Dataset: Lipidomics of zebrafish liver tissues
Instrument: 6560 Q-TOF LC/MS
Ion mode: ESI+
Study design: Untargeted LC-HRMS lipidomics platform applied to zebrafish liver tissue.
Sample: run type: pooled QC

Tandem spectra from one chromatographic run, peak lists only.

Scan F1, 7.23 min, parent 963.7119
963.7029 [1000]
441.2983 [369]
928.7476 [193]
121.0503 [154]
503.1164 [113]
213.1303 [103]
689.6400 [101]
599.4985 [100]
415.0309 [95]
65.0395 [94]
815.6389 [91]
190.1664 [91]
504.1147 [82]
618.5207 [79]
945.7953 [71]
645.4799 [70]
430.0794 [65]
415.0586 [64]
666.5060 [61]
602.5268 [58]
624.4916 [57]
493.3635 [51]
429.0872 [40]
299.3497 [35]
650.5328 [35]

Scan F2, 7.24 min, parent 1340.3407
371.0998 [1000]
446.1193 [887]
355.0718 [756]
372.1066 [723]
429.0853 [522]
75.0556 [470]
445.1237 [434]
430.0877 [409]
373.0982 [404]
447.1183 [319]
341.0081 [307]
489.0516 [286]
504.1099 [284]
431.0836 [274]
282.0524 [272]
342.0107 [241]
565.0760 [210]
580.0969 [206]
155.1424 [201]
668.9565 [181]
802.1731 [179]
356.0702 [177]
579.1101 [173]
505.1087 [167]
938.1236 [162]
563.0776 [145]
221.0776 [140]
506.1090 [139]
448.1227 [131]
416.0275 [127]
655.1198 [126]
283.0455 [125]
295.0996 [118]
357.0721 [108]
285.0428 [102]
446.2800 [101]

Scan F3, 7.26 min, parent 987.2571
508.0925 [1000]
467.5443 [910]
434.0873 [757]
431.0928 [631]
313.2698 [518]
506.1169 [494]
798.2369 [491]
430.0886 [487]
626.5214 [466]
300.0992 [389]
665.5052 [358]
688.5005 [349]
696.0193 [340]
475.0670 [337]
509.0911 [314]
952.6492 [295]
371.1163 [286]
327.0013 [278]
507.1006 [272]
690.5093 [261]
970.2393 [250]
394.3034 [240]
361.0770 [234]
951.7367 [209]
969.7495 [198]
446.4599 [133]

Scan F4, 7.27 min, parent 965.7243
965.7188 [1000]
504.0995 [246]
281.0491 [184]
429.0921 [176]
506.1039 [161]
356.2852 [135]
341.0133 [130]
523.3287 [107]
341.3065 [92]
907.7372 [89]
610.9886 [71]
640.0980 [63]
651.5419 [55]
222.0843 [47]
552.7815 [44]
295.1059 [39]
892.7011 [37]
550.3325 [37]
592.4628 [35]

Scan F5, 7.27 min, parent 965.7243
965.7197 [1000]
637.4766 [213]
355.0687 [180]
623.5040 [107]
432.0775 [80]
141.0681 [75]
263.2362 [56]
880.6454 [53]
329.2050 [53]
449.3636 [51]
100.1111 [48]
583.4607 [44]
880.7091 [36]
534.7791 [22]

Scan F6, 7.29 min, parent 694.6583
659.5946 [1000]
395.3518 [870]
339.2910 [368]
660.6002 [226]
367.3217 [169]
394.3425 [105]
676.6590 [75]
337.2697 [74]
424.3800 [66]
677.6087 [55]
677.8290 [47]

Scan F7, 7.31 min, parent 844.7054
184.0740 [1000]
682.6699 [129]
341.0158 [124]
589.4784 [119]
355.0732 [107]
460.9639 [92]
430.0931 [88]
664.6567 [65]
516.1491 [64]
432.0924 [62]
281.0545 [62]
565.4958 [54]
644.6226 [53]
589.5202 [53]
662.6384 [52]
826.7112 [49]
384.3727 [46]
356.0690 [42]
665.6594 [42]
119.0858 [40]
373.1010 [39]
185.0769 [35]
86.0959 [35]
342.0121 [33]
357.0692 [29]
199.1461 [27]
573.4302 [23]
521.4462 [21]

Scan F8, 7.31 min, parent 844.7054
184.0720 [1000]
357.0648 [421]
371.1065 [265]
826.7068 [262]
682.6686 [228]
431.0841 [216]
185.0736 [213]
565.3848 [164]
449.1151 [161]
319.2163 [160]
356.0708 [153]
187.0162 [108]
562.4517 [103]
355.0755 [98]
375.1098 [80]
509.4626 [75]
374.1031 [62]
445.1218 [61]
282.0526 [59]
827.6962 [49]
307.1889 [46]
505.1089 [39]
711.4191 [32]
561.4406 [28]

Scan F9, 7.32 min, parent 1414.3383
281.0508 [1000]
341.0193 [840]
445.1240 [706]
355.0720 [585]
429.0839 [506]
371.0981 [451]
296.1002 [387]
372.1090 [350]
625.0328 [318]
357.0635 [294]
430.0913 [244]
580.1331 [230]
446.1182 [228]
577.1207 [227]
431.0842 [224]
580.0952 [222]
224.0595 [214]
653.1334 [206]
564.0596 [169]
223.0826 [166]
432.0836 [163]
221.0803 [159]
282.0476 [154]
521.1303 [149]
283.0508 [148]
342.0186 [146]
342.0516 [144]
358.0667 [143]
339.0319 [141]
654.1308 [123]
951.1826 [121]
446.7796 [120]
1099.2588 [118]
520.1369 [116]
507.0847 [109]
890.2261 [105]

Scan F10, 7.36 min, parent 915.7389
601.5172 [1000]
355.0696 [953]
430.0868 [864]
616.5018 [768]
429.0885 [699]
620.4708 [699]
602.5270 [551]
615.5028 [493]
281.0489 [484]
618.5107 [447]
266.9946 [446]
596.4752 [443]
223.0647 [441]
109.1001 [382]
341.0175 [327]
201.1687 [323]
595.4747 [311]
356.0707 [308]
185.2328 [286]
621.4913 [280]
221.0845 [276]
285.2224 [266]
372.1042 [242]
898.7499 [238]
614.4890 [235]
344.0121 [233]
159.1166 [230]
166.1267 [227]
856.5858 [208]
415.0425 [200]
95.0838 [189]
585.4674 [188]
139.1107 [182]
538.3934 [182]
647.5035 [175]
446.1285 [172]

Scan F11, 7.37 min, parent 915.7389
371.1000 [1000]
429.0880 [706]
618.5157 [640]
596.4800 [597]
373.0985 [547]
602.5247 [448]
595.4745 [370]
207.0347 [347]
355.0707 [341]
616.4972 [330]
573.4688 [294]
898.7556 [290]
223.0589 [276]
351.2707 [254]
615.5029 [161]
594.1535 [160]
372.1049 [159]
93.0697 [158]
601.5162 [158]
297.0811 [156]
604.5316 [145]
445.1269 [137]
281.0547 [132]
311.2292 [132]
261.2204 [125]
341.0162 [123]
617.5222 [120]
221.0854 [97]
880.7486 [96]
285.2236 [95]
202.1656 [94]
183.1189 [89]
446.1182 [88]
907.2675 [81]
598.4922 [79]
613.4853 [77]

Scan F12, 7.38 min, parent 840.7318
184.0726 [1000]
660.6662 [458]
822.7181 [234]
122.1016 [118]
109.0652 [116]
61.0496 [114]
142.1202 [93]
212.2065 [90]
60.0426 [73]
263.2256 [69]
544.4392 [69]
570.4932 [69]
174.1386 [65]
643.6539 [65]
572.4777 [59]
574.4926 [58]
264.2646 [57]
782.7336 [56]
521.4560 [54]
282.2792 [51]
209.1315 [50]
178.1667 [38]
587.4767 [36]
642.6606 [34]
782.5638 [33]
643.0912 [32]
823.6978 [32]
554.5060 [29]
482.4447 [24]
